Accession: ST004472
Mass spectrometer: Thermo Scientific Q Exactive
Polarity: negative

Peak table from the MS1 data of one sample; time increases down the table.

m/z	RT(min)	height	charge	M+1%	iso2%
191.019	1.21	3.5e5	-	-	-
133.014	1.21	1.2e5	-	-	-
241.001	1.22	1.1e5	-	-	-
132.868	1.24	6.6e5	-	-	-
134.865	1.24	6.6e5	-	-	-
191.019	1.24	2.0e5	-	-	-
136.863	1.24	1.8e5	-	-	-
99.926	1.24	1.8e5	-	-	-
136.863	1.29	3.7e5	-	-	-
191.019	1.29	2.0e5	-	-	-
224.803	1.29	1.7e5	-	-	-
99.926	1.29	1.2e5	-	-	-
356.171	1.31	2.1e5	1	20	-
300.968	1.31	1.8e5	-	-	-
329.152	1.31	1.5e5	1	17	-
336.898	1.31	1.3e5	1	24	-
258.921	1.31	1.1e5	-	-	-
141.017	1.33	9.2e5	1	4	-
96.969	1.33	5.0e5	-	-	-
224.803	1.33	2.2e5	-	-	-
210.931	1.33	2.0e5	-	-	-
191.019	1.33	1.8e5	-	-	-
155.874	1.33	1.4e5	-	-	-
123.902	1.33	1.3e5	-	-	-
276.931	1.35	1.2e5	-	-	-
146.966	1.36	2.3e5	-	-	-
221.104	1.36	1.5e5	-	-	-
116.071	1.39	5.1e5	1	6	-
129.055	1.39	3.3e5	1	14	-
111.020	1.39	2.4e5	1	6	-
105.038	1.39	1.4e5	-	-	-
134.047	1.39	5.4e5	-	-	-
157.087	1.39	1.3e5	-	-	-
143.071	1.40	1.7e5	1	11	-
115.040	1.41	6.4e5	1	5	-
169.087	1.41	1.4e5	-	-	-
154.947	1.77	1.2e5	-	-	-
235.953	1.79	3.6e5	-	-	-
278.000	1.82	1.1e5	-	-	-
273.127	1.93	5.5e5	2	25	-
500.101	1.94	1.6e5	1	29	-
498.929	1.94	1.5e5	1	11	-
259.111	1.95	2.8e5	-	-	-
100.946	1.95	2.3e5	-	-	-
308.001	1.95	1.2e5	-	-	-
98.949	1.95	7.3e5	-	-	-
300.939	1.95	1.3e5	-	-	-
321.043	1.97	1.3e5	1	17	-
287.114	1.98	1.1e5	2	35	-
217.976	1.99	5.9e5	-	-	-
308.137	1.99	3.5e5	2	40	-
305.049	1.99	3.4e5	1	15	-
288.122	1.99	3.1e5	-	-	-
295.129	1.99	2.5e5	2	33	-
466.307	1.99	2.2e5	-	-	-
280.117	1.99	2.1e5	-	-	-
299.946	1.99	1.2e5	1	17	-
289.130	2.00	3.4e5	2	32	-
295.111	2.01	2.6e5	2	35	-
465.304	2.02	7.2e5	-	-	-
281.124	2.02	5.2e5	2	29	-
201.022	2.02	1.6e5	-	-	-
215.997	2.02	1.5e5	-	-	-
309.174	2.02	1.4e5	-	-	-
290.083	2.02	1.2e5	2	24	-
315.127	2.02	2.6e5	2	37	-
307.111	2.02	1.3e5	-	-	-
479.319	2.02	1.2e5	1	35	-
239.997	2.03	4.3e5	-	-	-
309.127	2.03	2.2e5	2	35	-
216.994	2.03	1.2e5	2	15	-
281.059	2.03	5.5e5	2	30	-
212.979	2.03	1.1e5	-	-	-
301.129	2.05	2.3e5	2	31	-
310.135	2.05	1.3e5	-	-	-
168.989	2.05	1.1e5	-	-	-
172.991	2.05	8.5e5	1	8	4
481.298	2.05	2.9e5	-	-	-
303.127	2.05	1.9e5	2	36	-
267.109	2.05	1.4e5	2	28	-
250.145	2.06	4.2e5	1	15	-
316.134	2.06	3.3e5	2	36	-
483.169	2.07	7.0e5	1	24	3
296.119	2.07	5.4e5	2	32	-
308.119	2.08	3.6e5	2	33	-
339.044	2.08	2.0e5	1	20	-
323.124	2.08	1.3e5	2	45	-
246.075	2.09	1.4e5	2	22	-
421.226	2.09	1.4e5	-	-	-
489.277	2.10	6.0e5	1	29	6
315.136	2.10	5.7e5	-	-	-
535.283	2.10	3.6e5	1	34	-
283.110	2.10	2.3e5	1	20	-
249.149	2.10	1.7e5	1	16	-
299.629	2.10	1.3e5	2	36	-
300.637	2.10	8.6e5	2	31	-
653.300	2.10	3.0e5	1	36	9
547.282	2.10	2.3e5	1	36	13
304.135	2.10	1.1e5	-	-	-
297.628	2.11	1.2e5	-	-	-
497.293	2.12	1.4e5	1	36	-
247.082	2.12	1.2e5	-	-	-
839.486	2.13	9.0e5	1	57	-
291.614	2.13	8.1e5	2	33	-
297.127	2.13	3.3e5	-	-	-
817.501	2.13	3.0e5	1	54	30
321.174	2.13	2.6e5	1	17	-
317.212	2.13	1.5e5	1	21	-
298.072	2.13	1.5e5	1	20	-
285.614	2.13	6.4e5	2	32	-
815.486	2.13	1.3e5	1	51	-
243.992	2.14	5.8e5	-	-	-
223.134	2.14	3.4e5	1	14	-
268.997	2.14	1.9e5	-	-	-
287.619	2.14	1.3e5	-	-	-
315.196	2.14	1.3e5	1	27	-
324.132	2.14	1.8e5	-	-	-
297.243	2.14	1.2e5	1	21	-
560.235	2.14	1.1e5	1	40	-
280.612	2.15	4.5e5	2	38	-
105.920	2.15	1.6e5	-	-	-
290.083	2.16	1.5e5	-	-	-
269.212	2.16	1.3e5	-	-	-
434.237	2.16	1.1e5	1	38	-
278.606	2.16	8.6e5	2	30	-
303.109	2.16	2.4e5	2	32	-
183.175	2.16	1.1e5	-	-	-
229.181	2.16	1.1e5	-	-	-
257.176	2.17	2.2e5	1	17	-
239.013	2.17	8.0e5	1	9	-
432.221	2.17	5.1e5	1	29	-
373.180	2.17	4.2e5	1	28	-
293.612	2.17	1.3e5	-	-	-
248.581	2.19	1.9e5	-	-	-
300.619	2.19	1.3e5	2	34	-
282.020	2.19	1.1e5	-	-	-
497.167	2.20	1.8e5	1	28	-
451.273	2.20	1.3e5	1	23	-
248.080	2.20	6.5e5	-	-	-
209.118	2.20	1.6e5	-	-	-
307.627	2.20	1.6e5	2	35	-
387.160	2.20	1.2e5	1	23	-
239.129	2.22	2.1e5	1	13	-
513.288	2.25	1.2e5	-	-	-
313.238	2.27	1.4e5	1	21	-
430.332	2.29	7.0e5	1	31	5
137.024	2.29	1.9e5	-	-	-
181.087	2.29	1.7e5	-	-	-
291.160	2.29	1.3e5	-	-	-
358.242	2.29	1.1e5	-	-	-
271.228	2.30	2.4e5	1	20	-
516.307	2.30	1.9e5	-	-	-
426.301	2.30	1.8e5	1	40	-
428.317	2.30	1.8e5	1	30	-
416.317	2.30	1.8e5	-	-	-
473.164	2.30	1.5e5	-	-	-
793.501	2.30	1.2e5	1	51	-
308.635	2.30	1.5e5	2	41	-
296.606	2.31	2.9e5	2	33	-
277.145	2.31	1.4e5	-	-	-
515.304	2.31	5.8e5	-	-	-
402.301	2.31	3.3e5	1	26	-
93.034	2.31	1.5e5	-	-	-
171.012	2.31	1.1e5	-	-	-
459.344	2.31	1.1e5	-	-	-
360.200	2.32	4.3e5	1	30	-
382.332	2.32	2.8e5	-	-	-
367.358	2.32	2.0e5	-	-	-
394.332	2.32	1.9e5	1	31	-
232.024	2.32	1.4e5	-	-	-
328.429	2.32	1.1e5	-	-	-
328.424	2.32	1.2e5	-	-	-
325.217	2.33	1.5e5	-	-	-
350.175	2.33	1.1e5	-	-	-
339.217	2.33	2.7e5	-	-	-
351.326	2.33	2.1e5	-	-	-
312.132	2.33	1.4e5	-	-	-
363.326	2.34	9.1e5	1	27	-
355.264	2.34	7.8e5	1	26	-
655.472	2.34	6.8e5	1	54	-
339.326	2.34	3.8e5	1	23	-
363.209	2.34	2.9e5	1	23	32
392.317	2.34	1.9e5	1	39	-
295.103	2.34	1.5e5	-	-	-
333.279	2.34	4.8e5	1	25	-
368.316	2.34	3.4e5	1	26	-
325.311	2.34	1.9e5	-	-	-
348.141	2.34	1.2e5	2	48	-
353.342	2.35	2.1e5	-	-	-
354.301	2.35	1.3e5	-	-	-
168.066	2.35	1.2e5	-	-	-
359.296	2.35	1.2e5	-	-	-
269.139	2.36	6.7e5	1	14	-
294.601	2.36	5.9e5	-	-	-
357.279	2.36	5.8e5	1	27	-
250.019	2.36	3.7e5	1	16	-
273.185	2.36	3.5e5	-	-	-
335.295	2.36	2.8e5	-	-	-
169.087	2.36	2.1e5	-	-	-
273.098	2.36	1.7e5	-	-	-
